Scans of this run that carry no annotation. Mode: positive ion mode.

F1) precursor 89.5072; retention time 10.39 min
m/z;Abundance
78.000;36
86.006;53
87.003;999

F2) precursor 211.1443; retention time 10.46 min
m/z;Abundance
84.958;199
86.950;129
102.967;174
129.924;114
138.127;139
140.954;109
149.939;134
152.931;114
154.045;144
183.146;283
183.167;184
186.965;149
188.925;114
211.147;999

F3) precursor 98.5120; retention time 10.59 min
m/z;Abundance
77.997;158
80.974;50
85.023;61
86.005;105
87.005;981
90.937;143
90.954;79
95.011;123
96.009;999

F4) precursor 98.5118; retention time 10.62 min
m/z;Abundance
78.000;77
86.007;52
87.004;680
90.945;53
95.012;44
96.010;999
97.009;70

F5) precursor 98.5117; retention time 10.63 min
m/z;Abundance
77.000;31
86.007;45
87.004;969
88.004;47
88.023;49
90.946;42
95.013;52
96.009;999
97.008;55

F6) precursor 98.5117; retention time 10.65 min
m/z;Abundance
77.002;34
87.003;999
88.021;62
89.002;31
90.945;60
95.010;62
96.009;798
96.118;33
97.010;80

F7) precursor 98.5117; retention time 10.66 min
m/z;Abundance
77.999;76
87.004;626
96.009;999

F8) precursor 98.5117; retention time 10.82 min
m/z;Abundance
78.001;140
86.008;265
87.004;985
87.033;210
88.003;133
96.008;999

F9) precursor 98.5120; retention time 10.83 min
m/z;Abundance
77.997;81
87.004;999
92.946;81
96.009;862
97.009;157

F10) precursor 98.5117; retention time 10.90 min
m/z;Abundance
77.995;69
87.004;999
90.948;93
95.013;77
96.007;779

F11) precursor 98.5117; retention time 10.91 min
m/z;Abundance
77.996;97
80.943;89
86.005;137
86.930;93
87.002;737
88.956;145
96.010;999

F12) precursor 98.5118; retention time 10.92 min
m/z;Abundance
87.004;999
90.951;52
95.014;71
96.008;576

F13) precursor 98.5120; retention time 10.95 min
m/z;Abundance
85.990;100
86.006;79
87.005;999
87.059;59
88.958;85
96.009;337
97.004;79

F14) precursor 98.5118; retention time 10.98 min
m/z;Abundance
80.011;70
86.005;105
87.004;744
87.038;89
95.010;124
96.008;999

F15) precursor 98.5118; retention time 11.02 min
m/z;Abundance
87.004;428
88.003;91
90.946;182
96.008;999

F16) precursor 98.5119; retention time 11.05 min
m/z;Abundance
86.008;97
87.004;959
87.099;48
88.953;63
90.951;54
95.009;134
96.009;999
97.010;168

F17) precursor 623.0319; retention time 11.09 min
m/z;Abundance
212.917;378
243.943;484
245.938;672
246.923;411
267.939;307
287.945;317
351.962;297
393.973;303
455.987;291
475.988;574
477.992;269
540.009;488
558.005;326
623.032;999

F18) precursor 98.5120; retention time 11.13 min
m/z;Abundance
78.000;112
87.005;798
96.008;999

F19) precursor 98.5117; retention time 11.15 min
m/z;Abundance
81.959;86
87.003;774
89.965;100
96.007;999

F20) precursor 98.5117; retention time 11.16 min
m/z;Abundance
82.996;81
86.004;77
87.005;999
88.017;95
95.012;84
96.009;746

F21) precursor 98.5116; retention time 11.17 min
m/z;Abundance
78.999;80
82.998;91
87.004;690
88.949;65
90.941;106
96.009;999

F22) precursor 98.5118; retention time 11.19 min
m/z;Abundance
77.998;65
79.015;55
86.006;51
87.004;441
95.009;53
96.010;999
96.062;63
96.086;77

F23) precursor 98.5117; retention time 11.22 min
m/z;Abundance
86.000;54
87.004;394
95.011;67
96.008;999

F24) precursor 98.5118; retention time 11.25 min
m/z;Abundance
87.004;715
90.947;66
96.010;999
97.008;61

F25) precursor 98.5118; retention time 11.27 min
m/z;Abundance
78.000;98
87.004;898
90.950;61
95.007;77
95.983;94
96.009;999

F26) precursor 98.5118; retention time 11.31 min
m/z;Abundance
86.007;66
87.004;755
96.009;999

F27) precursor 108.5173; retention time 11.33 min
m/z;Abundance
77.997;53
86.006;57
86.985;30
87.005;849
90.951;58
95.011;54
96.010;999
97.025;32
99.951;30
105.013;127
106.029;31

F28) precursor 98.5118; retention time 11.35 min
m/z;Abundance
77.993;52
87.004;538
87.031;56
90.949;50
95.015;131
96.010;999

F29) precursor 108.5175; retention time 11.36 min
m/z;Abundance
77.998;118
86.006;41
87.004;999
90.015;37
95.011;111
96.009;457
97.011;30
105.014;135
107.015;33

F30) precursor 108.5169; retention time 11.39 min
m/z;Abundance
78.002;64
86.005;58
87.004;949
95.984;32
96.008;999
96.038;52
103.885;45
105.013;192
106.033;63

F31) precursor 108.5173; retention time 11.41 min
m/z;Abundance
77.999;105
78.023;34
86.007;70
87.004;839
95.010;40
96.009;999
105.015;150

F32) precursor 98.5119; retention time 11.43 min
m/z;Abundance
79.020;137
87.005;999
88.001;56
90.937;89
96.008;891

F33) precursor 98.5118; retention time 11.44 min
m/z;Abundance
86.009;86
87.002;449
95.949;51
96.008;999
96.905;37
97.006;97

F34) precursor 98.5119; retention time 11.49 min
m/z;Abundance
87.003;697
87.997;133
90.947;182
94.989;115
95.012;133
96.009;999
97.010;391

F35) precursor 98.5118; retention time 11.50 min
m/z;Abundance
77.997;65
82.996;74
87.003;999
88.003;71
90.949;45
94.992;74
96.009;407

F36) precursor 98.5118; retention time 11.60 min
m/z;Abundance
87.003;236
95.011;129
96.010;999
96.128;56
97.012;246

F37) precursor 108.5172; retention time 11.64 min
m/z;Abundance
77.006;74
87.004;999
88.005;44
96.010;650
98.890;37
99.021;54
99.948;70
105.015;164
106.014;80

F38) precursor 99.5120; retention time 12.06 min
m/z;Abundance
74.941;36
88.005;298
89.000;108
97.009;999
97.069;44
98.006;394

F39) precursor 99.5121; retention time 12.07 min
m/z;Abundance
88.005;237
97.009;999
98.008;232

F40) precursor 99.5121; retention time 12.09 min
m/z;Abundance
79.000;40
87.002;33
88.004;264
89.003;88
97.010;999
98.007;173

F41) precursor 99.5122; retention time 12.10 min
m/z;Abundance
78.998;37
87.004;62
88.004;369
89.002;81
93.003;37
96.010;84
97.009;999
97.117;41
98.006;238

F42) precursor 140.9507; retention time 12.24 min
m/z;Abundance
82.026;197
96.973;59
98.983;72
115.968;54
118.941;80
120.958;63
121.955;84
126.937;154
128.951;56
130.955;61
131.950;70
133.978;56
136.944;75
140.952;999

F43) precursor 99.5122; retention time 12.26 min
m/z;Abundance
79.015;175
86.992;162
88.002;256
88.023;418
89.001;187
96.011;662
96.989;187
97.009;999
97.100;194
98.006;131

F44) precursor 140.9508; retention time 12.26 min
m/z;Abundance
80.943;53
90.947;63
96.081;58
96.972;53
114.981;53
116.119;53
121.952;51
124.955;92
125.962;68
126.974;55
128.942;48
135.955;63
137.971;51
140.951;999

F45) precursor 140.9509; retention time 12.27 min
m/z;Abundance
82.025;95
83.931;95
84.939;91
110.958;113
114.978;113
115.915;120
116.992;87
117.949;87
118.943;146
120.019;98
125.962;87
127.052;87
133.969;91
140.952;999

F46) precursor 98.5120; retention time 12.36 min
m/z;Abundance
77.999;120
78.998;128
87.004;999
87.034;56
95.019;144
96.009;574
97.005;92

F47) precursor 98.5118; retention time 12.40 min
m/z;Abundance
87.004;516
88.003;49
88.022;111
89.002;98
95.009;135
96.010;999
96.999;225

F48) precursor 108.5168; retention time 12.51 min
m/z;Abundance
77.001;60
78.000;101
86.006;250
87.004;999
88.004;77
95.012;89
95.096;79
96.009;844
97.029;116
99.948;58
104.035;60
105.015;122
106.019;79
106.031;120

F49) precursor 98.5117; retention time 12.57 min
m/z;Abundance
78.000;61
79.019;37
86.006;52
87.004;999
87.035;49
87.064;35
88.022;90
90.949;46
93.009;31
95.012;130
95.975;32
96.009;728

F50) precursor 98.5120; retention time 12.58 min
m/z;Abundance
79.019;55
86.007;47
87.004;999
87.996;45
90.951;32
96.009;848
97.009;74

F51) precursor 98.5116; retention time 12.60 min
m/z;Abundance
86.004;61
87.004;719
88.021;62
90.944;83
95.010;70
96.009;999

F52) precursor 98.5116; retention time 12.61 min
m/z;Abundance
77.999;43
87.004;946
90.949;86
95.010;87
96.009;999

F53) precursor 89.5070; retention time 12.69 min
m/z;Abundance
86.009;36
87.004;999

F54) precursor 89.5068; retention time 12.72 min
m/z;Abundance
77.998;61
82.996;40
86.008;47
87.004;999
88.005;31

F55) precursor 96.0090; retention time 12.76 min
m/z;Abundance
86.002;999
86.087;333
87.005;333
88.952;274

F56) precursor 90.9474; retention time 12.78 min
m/z;Abundance
74.975;73
76.018;213
77.017;213
79.019;286
85.945;73
87.005;226
88.003;153
88.023;999
90.946;773

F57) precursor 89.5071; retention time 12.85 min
m/z;Abundance
78.002;62
87.005;999

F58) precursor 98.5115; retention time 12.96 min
m/z;Abundance
86.003;57
87.005;696
90.944;89
95.012;239
96.009;999
97.011;95

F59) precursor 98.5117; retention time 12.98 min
m/z;Abundance
78.000;36
87.003;999
90.950;67
96.009;826
96.066;44
97.008;44

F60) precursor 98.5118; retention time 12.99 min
m/z;Abundance
77.997;64
82.872;66
86.006;73
87.005;769
90.945;59
95.013;86
96.010;999
97.007;68

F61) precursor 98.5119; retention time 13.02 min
m/z;Abundance
87.004;951
90.944;121
96.009;999
97.008;43

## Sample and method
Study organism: Escherichia coli
Mass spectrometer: maXis 4G
Study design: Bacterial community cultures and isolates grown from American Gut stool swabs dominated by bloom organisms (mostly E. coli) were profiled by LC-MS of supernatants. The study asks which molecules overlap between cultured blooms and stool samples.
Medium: tryptic soy broth
Material: culture supernatant
Extract: solid-phase extraction, methanol eluate
Data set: AMG Bloom Attack
